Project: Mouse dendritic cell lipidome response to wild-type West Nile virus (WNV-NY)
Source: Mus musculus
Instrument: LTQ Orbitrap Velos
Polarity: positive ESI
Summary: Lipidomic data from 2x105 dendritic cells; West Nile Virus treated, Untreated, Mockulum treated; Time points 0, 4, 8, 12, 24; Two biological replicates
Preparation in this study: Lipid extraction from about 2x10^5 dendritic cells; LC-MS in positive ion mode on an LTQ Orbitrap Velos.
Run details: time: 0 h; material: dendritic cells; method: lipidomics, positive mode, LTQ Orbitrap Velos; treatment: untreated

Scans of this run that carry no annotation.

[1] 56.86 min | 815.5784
peak,Product m/z,Relative
1,183.9800,101
2,184.9985,11
3,194.8984,121
4,203.1139,49
5,217.1318,24
6,219.1198,1000
7,220.0099,22
8,233.1254,309
9,362.1706,63
10,378.1666,12
11,379.2408,16
12,383.2374,13
13,506.2856,12
14,518.1849,14
15,524.2901,93
16,545.2379,63
17,563.2888,43
18,574.3597,28
19,579.7767,11
20,580.4640,11
21,596.3656,53
22,597.4033,65
23,609.2432,65
24,621.4401,102
25,629.0521,14
26,629.9071,18
27,630.5518,93
28,658.4368,23
29,686.4150,18
30,742.3911,234
31,759.4746,20
32,772.5553,12
33,796.5073,39
34,797.7665,145
35,798.5951,286

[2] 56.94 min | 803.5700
peak,Product m/z,Relative
1,181.1957,31
2,184.0739,98
3,210.2670,28
4,218.1495,30
5,219.1761,1000
6,220.1797,754
7,221.1826,121
8,267.2918,34
9,270.0276,27
10,309.2737,28
11,339.2966,44
12,356.1455,35
13,386.9343,34
14,396.8172,32
15,686.3270,37
16,732.1166,32
17,757.5778,39

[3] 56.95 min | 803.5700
peak,Product m/z,Relative
1,203.1011,65
2,204.1482,32
3,205.0944,11
4,219.0717,1000
5,220.0961,822
6,221.0921,194
7,311.2941,18
8,385.3038,19
9,450.1676,13
10,505.2858,11
11,506.2169,14
12,559.7114,12
13,561.3020,47
14,562.2461,29
15,616.7328,14
16,617.5690,14
17,618.4786,18
18,673.5443,15
19,674.5277,21
20,728.6259,17
21,729.7655,64
22,730.4491,127
23,784.5604,35
24,785.7678,165
25,786.5498,412
26,787.3757,11

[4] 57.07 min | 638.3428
peak,Product m/z,Relative
1,101.9558,20
2,108.9473,20
3,157.9767,18
4,207.9819,18
5,286.8418,21
6,337.0263,25
7,353.1926,25
8,393.0903,65
9,394.0931,91
10,433.4617,20
11,482.1347,21
12,525.1861,65
13,526.1863,265
14,581.2478,137
15,582.2498,1000

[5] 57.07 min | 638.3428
peak,Product m/z,Relative
1,525.3209,18
2,526.3221,27
3,581.1644,176
4,582.2988,1000
5,583.2809,47
6,603.5024,12
7,619.7117,16
8,620.7635,101
9,621.3917,712

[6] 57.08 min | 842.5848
peak,Product m/z,Relative
1,184.0782,333
2,220.2145,149
3,298.2925,540
4,411.4406,216
5,442.3830,120
6,463.3080,203
7,508.3514,126
8,578.9812,124
9,580.2916,183
10,600.5563,140
11,623.7142,152
12,624.4747,254
13,625.5105,318
14,636.5927,173
15,637.6206,158
16,655.5596,120
17,657.8368,270
18,701.6841,293
19,731.0404,163
20,735.9735,135
21,741.5956,115
22,751.6091,136
23,766.5369,433
24,779.7118,451
25,781.3558,271
26,784.6056,948
27,785.6742,114
28,786.5712,574
29,787.4923,1000
30,799.6558,159
31,807.6722,406
32,810.5582,149
33,824.2572,819
34,825.0106,342
35,825.6774,668
36,833.0150,145

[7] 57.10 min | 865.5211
peak,Product m/z,Relative
1,95.0864,27
2,109.1023,22
3,123.1178,14
4,133.1025,12
5,147.1181,76
6,175.0170,49
7,181.0276,406
8,184.0751,23
9,189.1653,23
10,211.2074,40
11,227.0489,62
12,231.0801,39
13,239.0490,32
14,257.0598,55
15,283.1119,139
16,295.1120,19
17,313.1226,645
18,331.1333,31
19,339.1750,17
20,369.1859,407
21,387.1953,13
22,391.2279,394
23,487.1325,184
24,523.3235,86
25,543.1960,1000
26,579.3866,650
27,599.2589,614
28,655.3215,99

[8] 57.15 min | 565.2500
peak,Product m/z,Relative
1,123.1183,15
2,215.1451,41
3,219.1771,15
4,223.0539,29
5,225.0698,12
6,271.2065,53
7,279.1173,39
8,281.2976,421
9,282.2815,1000
10,299.3083,956
11,300.3108,12
12,309.3288,444
13,310.3129,984
14,327.3396,918
15,335.1793,27
16,359.1209,28
17,377.0939,32
18,453.1285,36
19,509.1902,99
20,547.5672,28

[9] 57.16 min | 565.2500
peak,Product m/z,Relative
1,159.0764,11
2,215.0834,41
3,241.2454,40
4,243.2457,15
5,271.1987,113
6,279.1059,57
7,281.2869,876
8,282.2402,209
9,283.2662,14
10,295.3002,26
11,299.2967,263
12,309.3065,979
13,310.2848,194
14,326.3903,11
15,327.3405,329
16,335.1375,179
17,337.3184,16
18,346.1404,37
19,347.1673,28
20,359.1858,22
21,371.0698,23
22,425.0141,23
23,436.4125,19
24,453.1194,73
25,475.3766,17
26,491.4995,14
27,492.5170,22
28,493.5208,65
29,509.1895,1000
30,509.8296,19
31,529.4843,16
32,546.5859,30
33,547.5814,338
34,548.5090,20

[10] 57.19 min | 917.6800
peak,Product m/z,Relative
1,264.9971,211
2,283.2418,367
3,395.4085,105
4,469.4424,610
5,470.3690,1000
6,471.4365,480
7,543.5298,194
8,576.3054,120
9,581.5164,142
10,597.3420,112
11,604.7057,95
12,614.8567,109
13,621.1824,94
14,643.8108,170
15,646.4883,173
16,652.4351,140
17,657.6288,96
18,661.9936,102
19,662.8457,89
20,668.7877,231
21,671.6433,188
22,676.8932,132
23,683.5751,322
24,715.7123,152
25,767.7606,108
26,785.5293,92
27,791.6685,347
28,805.5562,122
29,829.7174,109
30,840.0139,195
31,841.9113,98
32,861.6588,283
33,886.4454,191
34,899.6302,543
35,900.3765,667
36,901.1550,96

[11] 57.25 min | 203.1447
peak,Product m/z,Relative
1,111.1345,38
2,117.1454,74
3,133.0751,215
4,143.0007,238
5,145.1387,226
6,157.1789,249
7,161.1807,1000
8,171.1542,62
9,175.0951,708
10,188.1520,129
11,193.0174,51
12,199.1771,97

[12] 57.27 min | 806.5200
peak,Product m/z,Relative
1,152.0079,64
2,184.0748,67
3,219.1759,53
4,241.1583,43
5,370.1768,217
6,588.3457,165
7,806.5139,1000

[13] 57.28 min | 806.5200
peak,Product m/z,Relative
1,184.0281,23
2,219.1119,15
3,220.1416,16
4,221.1508,11
5,241.1514,79
6,370.1768,512
7,371.2335,20
8,588.3829,1000
9,589.3854,65
10,788.7218,11
11,789.6981,12

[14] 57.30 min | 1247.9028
peak,Product m/z,Relative
1,311.2458,47
2,572.3641,39
3,581.3150,32
4,653.4541,91
5,735.6517,188
6,736.6066,98
7,805.5480,322
8,806.5820,220
9,810.6753,88
10,868.5552,58
11,872.6633,30
12,939.5420,47
13,954.7965,263
14,969.9424,350
15,970.6742,220
16,1026.7198,58
17,1191.7634,1000
18,1192.7063,100
19,1203.9755,102
20,1205.0344,440
21,1220.0645,77

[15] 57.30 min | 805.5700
peak,Product m/z,Relative
1,96.0181,34
2,107.0196,42
3,130.8448,41
4,152.0079,296
5,184.0747,446
6,191.1627,37
7,195.0373,216
8,217.9916,33
9,219.1761,375
10,220.1796,290
11,221.1833,149
12,235.2096,36
13,241.1588,146
14,370.1768,1000
15,432.7506,36
16,525.4092,37
17,529.2394,33
18,572.1992,34
19,588.3464,700
20,636.6360,36

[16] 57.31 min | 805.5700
peak,Product m/z,Relative
1,203.0741,10
2,219.1213,122
3,220.1346,149
4,221.1316,100
5,222.1922,28
6,241.1816,70
7,370.1587,509
8,588.3248,1000
9,588.9574,29
10,732.4954,25
11,786.8477,10
12,787.8218,41
13,788.5414,85

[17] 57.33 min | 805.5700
peak,Product m/z,Relative
1,203.0615,12
2,204.2104,12
3,219.1181,161
4,220.1483,175
5,221.1438,122
6,222.1353,42
7,241.0923,80
8,370.1194,513
9,588.3326,1000
10,589.2418,17
11,731.2539,20
12,732.5530,27
13,787.3064,25
14,788.4739,132

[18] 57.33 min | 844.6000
peak,Product m/z,Relative
1,112.1183,29
2,146.8689,35
3,163.1129,111
4,184.0748,228
5,185.8715,25
6,191.1445,76
7,219.1757,1000
8,223.1346,193
9,279.1987,42
10,280.3250,28
11,310.3351,27
12,311.2986,50
13,338.3531,25
14,343.8839,27
15,352.1511,181
16,380.1837,70
17,408.2155,246
18,409.4871,23
19,414.3302,27
20,458.1973,124
21,514.2578,216
22,564.2327,52
23,570.3216,231
24,582.8232,25
25,620.3013,167
26,676.3641,285
27,679.4125,30
28,732.4274,217
29,788.4799,96
30,838.9240,31

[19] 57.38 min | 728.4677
peak,Product m/z,Relative
1,95.0857,30
2,100.0130,32
3,112.0865,36
4,163.1480,32
5,184.0748,1000
6,236.8594,31
7,288.0404,30
8,339.2912,292
9,373.1137,30
10,401.6980,32
11,471.9166,30
12,490.5935,36
13,606.5588,38
14,618.3156,36
15,728.4575,172

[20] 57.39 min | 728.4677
peak,Product m/z,Relative
1,184.0891,343
2,185.0552,41
3,282.0288,33
4,283.2902,40
5,336.9711,39
6,339.2990,249
7,364.3447,170
8,365.2951,130
9,367.3069,30
10,390.2241,1000
11,391.0436,52
12,392.2874,136
13,409.3305,29
14,430.4012,28
15,437.4843,40
16,455.4669,32
17,459.4156,32
18,469.3660,48
19,497.4351,46
20,509.4521,50
21,510.3146,49
22,514.7764,48
23,525.4482,27
24,565.6135,37
25,569.3752,30
26,581.4738,69
27,585.5323,41
28,587.6168,256
29,597.3943,34
30,623.6259,46
31,665.6222,72
32,669.4514,46
33,672.2606,64
34,693.4635,389
35,710.5562,459
36,711.5504,556

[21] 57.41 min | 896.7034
peak,Product m/z,Relative
1,284.2108,58
2,292.2354,274
3,330.3633,62
4,331.3387,89
5,343.2888,128
6,381.8562,55
7,391.4404,120
8,399.4636,138
9,442.4702,57
10,460.4044,126
11,468.4018,71
12,481.1213,137
13,483.4696,251
14,501.2330,106
15,534.5863,65
16,535.6271,113
17,553.5288,56
18,561.4695,186
19,624.5809,64
20,637.4880,187
21,641.7209,81
22,650.3815,63
23,654.5483,104
24,678.5823,470
25,679.4248,83
26,690.3278,174
27,711.3020,96
28,716.4297,195
29,726.3978,138
30,753.2595,251
31,772.6351,109
32,791.6752,54
33,798.9695,95
34,840.5381,1000
35,878.9518,157
36,879.8523,309

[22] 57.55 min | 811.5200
peak,Product m/z,Relative
1,184.0020,1000
2,185.0171,63
3,336.2044,46
4,368.4087,79
5,370.3401,70
6,371.3533,44
7,372.2099,65
8,397.3003,63
9,493.2032,47
10,523.7236,61
11,524.4998,43
12,527.5668,43
13,529.4048,62
14,538.5349,141
15,551.4497,40
16,589.5859,81
17,590.6427,80
18,591.5729,184
19,592.4426,207
20,605.3925,64
21,622.7189,67
22,623.5546,66
23,626.5890,75
24,631.8960,40
25,670.7715,189
26,681.5651,41
27,738.9015,43
28,739.7550,62
29,752.9183,46
30,755.3810,67
31,764.6302,42
32,766.8187,41
33,775.7148,50
34,776.7838,141
35,793.6833,481
36,794.6451,145

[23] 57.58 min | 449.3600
peak,Product m/z,Relative
1,85.0753,430
2,99.0805,287
3,100.0365,141
4,101.1036,55
5,125.1108,17
6,141.0766,839
7,142.1091,742
8,143.1674,184
9,149.0385,46
10,150.0039,46
11,151.0920,30
12,165.0341,13
13,167.0790,28
14,168.0789,16
15,169.0372,17
16,192.1089,15
17,221.2004,15
18,235.2023,29
19,289.1280,443
20,290.1458,989
21,291.1059,1000
22,291.8817,22
23,297.3544,26
24,305.3481,19
25,307.1520,85
26,308.1676,295
27,309.1687,411
28,335.4146,23
29,351.2850,35
30,359.4224,27
31,375.3129,18
32,377.4480,70
33,393.3972,45
34,431.3265,365
35,432.4429,33
36,433.1060,37

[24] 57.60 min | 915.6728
peak,Product m/z,Relative
1,276.1912,11
2,313.1475,14
3,385.1411,10
4,387.3364,16
5,425.3978,14
6,432.9739,11
7,469.3752,1000
8,470.0351,52
9,470.7475,26
10,529.2178,18
11,545.3560,83
12,555.2537,19
13,583.5450,21
14,585.5560,34
15,599.7004,15
16,607.7030,15
17,618.7908,29
18,631.2943,16
19,633.2852,14
20,635.6626,24
21,667.6621,11
22,677.5085,34
23,697.9706,23
24,705.5101,12
25,721.5292,135
26,730.6855,17
27,787.8005,19
28,831.8613,24
29,859.6116,26
30,879.7810,24
31,880.9166,11
32,897.7764,22
33,898.7327,56

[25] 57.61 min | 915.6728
peak,Product m/z,Relative
1,259.2430,15
2,293.1899,21
3,311.3434,14
4,345.2343,19
5,417.2792,17
6,433.4914,12
7,443.3373,15
8,469.3671,1000
9,470.1805,76
10,493.2602,20
11,498.5109,25
12,545.2631,31
13,611.6929,25
14,672.7432,38
15,693.5096,35
16,701.8196,17
17,705.4274,15
18,709.4368,107
19,721.4445,51
20,731.6858,20
21,756.7795,54
22,827.6621,27
23,857.6941,38
24,859.5946,37
25,871.6547,20
26,879.9258,33
27,880.5471,48
28,897.9181,53
29,898.5808,32

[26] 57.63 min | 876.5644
peak,Product m/z,Relative
1,284.2442,218
2,298.1219,149
3,311.2581,149
4,353.2854,175
5,428.2356,145
6,465.4189,198
7,466.3772,232
8,531.3558,221
9,542.3287,131
10,563.6113,194
11,575.5426,187
12,577.5063,757
13,603.5707,443
14,615.4551,234
15,616.6279,603
16,617.5959,151
17,621.3630,309
18,630.8410,277
19,633.5761,132
20,653.4827,142
21,669.8409,165
22,762.6948,151
23,771.4413,223
24,772.5358,143
25,810.7744,264
26,820.4657,1000
27,821.2538,259
28,830.4264,166
29,831.3723,265
30,833.3784,138
31,841.4921,414
32,849.4618,145
33,857.8066,181
34,858.6317,446
35,859.7260,715
36,860.4142,205

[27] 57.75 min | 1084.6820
peak,Product m/z,Relative
1,249.1723,224
2,519.3721,169
3,623.5333,132
4,626.3412,59
5,635.7299,186
6,661.3872,292
7,687.6307,171
8,692.4429,101
9,717.5962,133
10,731.0371,62
11,746.1677,167
12,786.5924,188
13,792.0508,503
14,793.6315,218
15,795.8821,126
16,801.5537,148
17,859.2844,164
18,878.5818,231
19,898.8086,104
20,964.9139,140
21,970.1422,78
22,972.6832,118
23,1011.7483,1000
24,1028.6202,280
25,1039.3873,178
26,1042.3617,63
27,1049.4199,205
28,1052.9598,88
29,1066.7604,560
30,1067.8339,567
31,1069.0542,134

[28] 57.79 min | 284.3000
peak,Product m/z,Relative
1,87.1179,15
2,95.1123,34
3,112.1378,21
4,114.0318,24
5,116.1573,26
6,126.1559,14
7,127.0377,14
8,129.1291,19
9,130.1149,18
10,133.1043,17
11,138.1454,13
12,139.1703,39
13,140.0960,16
14,141.9631,25
15,150.1308,33
16,157.1573,16
17,158.2025,80
18,164.1817,24
19,165.1974,13
20,172.1769,70
21,185.2381,49
22,186.9767,13
23,199.1951,18
24,214.1058,41
25,223.0444,40
26,224.0828,14
27,228.2819,42
28,242.2099,39
29,248.3038,159
30,249.2630,625
31,256.2993,86
32,266.2935,299
33,267.2498,1000
34,268.0708,48

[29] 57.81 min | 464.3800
peak,Product m/z,Relative
1,125.1309,22
2,153.1534,18
3,177.1887,33
4,182.1855,34
5,183.2087,74
6,200.1497,73
7,222.2079,19
8,224.0998,41
9,247.3024,29
10,265.2997,59
11,282.2451,401
12,292.0896,19
13,295.3161,28
14,310.3274,31
15,339.3929,25
16,350.3581,117
17,362.4189,22
18,364.6543,23
19,374.4583,26
20,376.4635,25
21,382.6602,25
22,390.3141,33
23,391.3778,29
24,392.4534,119
25,404.3879,76
26,405.3396,21
27,408.4774,206
28,409.4484,117
29,410.3768,522
30,417.3181,38
31,419.4152,115
32,429.4922,46
33,436.4921,86
34,446.4757,1000
35,447.3295,464
36,455.3432,21

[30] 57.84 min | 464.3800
peak,Product m/z,Relative
1,137.1711,29
2,142.1448,52
3,183.1432,22
4,194.2452,19
5,198.2180,23
6,200.1385,65
7,204.1906,20
8,223.1881,15
9,226.2706,27
10,263.9187,22
11,277.2646,17
12,282.2853,410
13,283.1831,37
14,292.3287,23
15,296.3448,16
16,320.3396,20
17,338.3783,40
18,344.3574,27
19,348.3392,16
20,390.3947,31
21,391.4588,77
22,392.4759,121
23,394.4758,32
24,404.3099,41
25,406.4966,269
26,407.4903,32
27,408.4724,189
28,409.4818,63
29,410.4208,591
30,417.3612,25
31,419.3432,70
32,428.4039,136
33,429.4998,78
34,436.5292,161
35,446.4750,1000
36,447.4067,302

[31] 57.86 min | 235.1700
peak,Product m/z,Relative
1,95.1252,31
2,101.0885,44
3,123.1290,25
4,137.1275,14
5,165.1871,42
6,174.9188,15
7,177.1512,21
8,179.1555,1000
9,192.9996,524
10,203.0467,25
11,207.0398,26
12,224.9893,24

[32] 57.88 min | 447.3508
peak,Product m/z,Relative
1,99.0976,181
2,141.0319,690
3,149.0379,49
4,289.1082,1000
5,289.9308,11
6,307.1729,305
7,429.4607,14

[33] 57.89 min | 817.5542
peak,Product m/z,Relative
1,179.0799,17
2,184.0874,11
3,203.0837,37
4,217.1123,19
5,219.1208,690
6,470.1000,19
7,520.1732,18
8,525.4377,11
9,526.2756,112
10,564.2910,14
11,575.4352,17
12,576.3062,246
13,632.2716,202
14,688.3383,271
15,742.1439,15
16,742.8724,16
17,744.4023,1000
18,745.3864,13
19,782.5741,28
20,799.7076,11

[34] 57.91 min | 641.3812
peak,Product m/z,Relative
1,195.0162,606
2,208.1251,35
3,225.2702,179
4,227.2458,58
5,267.3115,556
6,310.7431,34
7,340.0894,230
8,340.9140,38
9,353.2446,31
10,355.3363,33
11,387.2260,33
12,417.1435,32
13,433.3447,85
14,434.2586,38
15,435.2949,50
16,438.3984,43
17,467.5095,40
18,477.4636,29
19,480.4711,52
20,507.4242,100
21,508.5765,80
22,536.5869,33
23,539.4296,43
24,577.8559,48
25,578.6730,33
26,583.3836,31
27,584.4189,65
28,585.3990,125
29,596.4646,30
30,605.0263,28
31,605.7460,74
32,613.4048,33
33,614.4963,33
34,622.8008,144
35,623.7568,689
36,624.5289,1000

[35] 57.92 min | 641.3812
peak,Product m/z,Relative
1,195.0005,592
2,225.1171,254
3,227.2818,47
4,255.2316,28
5,267.1891,500
6,283.2164,65
7,311.3282,93
8,312.2935,32
9,339.9459,224
10,381.4329,26
11,389.2863,31
12,410.3973,43
13,423.3989,37
14,433.2873,25
15,434.4408,23
16,435.2368,53
17,438.4950,27
18,451.4600,44
19,465.4885,26
20,482.5215,31
21,494.6501,29
22,507.4687,79
23,508.5121,46
24,521.6374,28
25,536.6586,34
26,566.8985,43
27,577.5172,28
28,578.6260,64
29,585.4058,63
30,595.5037,32
31,597.9667,53
32,606.6204,55
33,622.9012,131
34,623.7308,576
35,624.4006,1000
36,625.4984,45

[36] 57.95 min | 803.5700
peak,Product m/z,Relative
1,121.9009,27
2,180.2288,29
3,184.0756,49
4,219.1760,1000
5,220.1794,826
6,221.1826,163
7,245.1498,31
8,273.3444,33
9,294.7318,32
10,341.8550,37
11,355.2556,34
12,365.0330,33
13,393.0911,34
14,560.2343,38
15,648.7516,35

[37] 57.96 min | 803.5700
peak,Product m/z,Relative
1,203.1047,55
2,204.1034,59
3,205.1686,29
4,219.1662,1000
5,220.1606,823
6,221.1476,185
7,504.3192,18
8,505.3815,22
9,506.2626,12
10,560.3384,11
11,561.3671,31
12,562.4137,40
13,616.2469,14
14,617.4426,20
15,618.4276,20
16,727.6630,17
17,728.9166,27
18,729.8389,53
19,730.4871,156
20,783.9460,11
21,784.7366,44
22,786.3721,625

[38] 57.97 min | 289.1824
peak,Product m/z,Relative
1,181.8424,977
2,213.0273,1000

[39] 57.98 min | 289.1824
peak,Product m/z,Relative
1,107.1324,235
2,109.0534,87
3,123.0640,55
4,149.0758,94
5,151.1028,123
6,191.2025,250
7,193.0854,50
8,203.0601,50
9,210.9989,95
10,226.1620,111
11,231.0632,62
12,243.0691,37
13,244.1841,85
14,245.2584,106
15,247.1740,32
16,261.2487,61
17,271.1947,1000

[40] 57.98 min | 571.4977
peak,Product m/z,Relative
1,110.9433,26
2,131.1590,31
3,198.2039,28
4,249.2365,26
5,262.7177,25
6,272.9575,62
7,273.2245,37
8,290.2481,87
9,291.2898,28
10,348.6781,28
11,394.2225,32
12,403.1059,216
13,439.3150,30
14,458.1740,66
15,459.1708,1000
16,515.2352,155
17,546.1827,28
18,554.4889,34
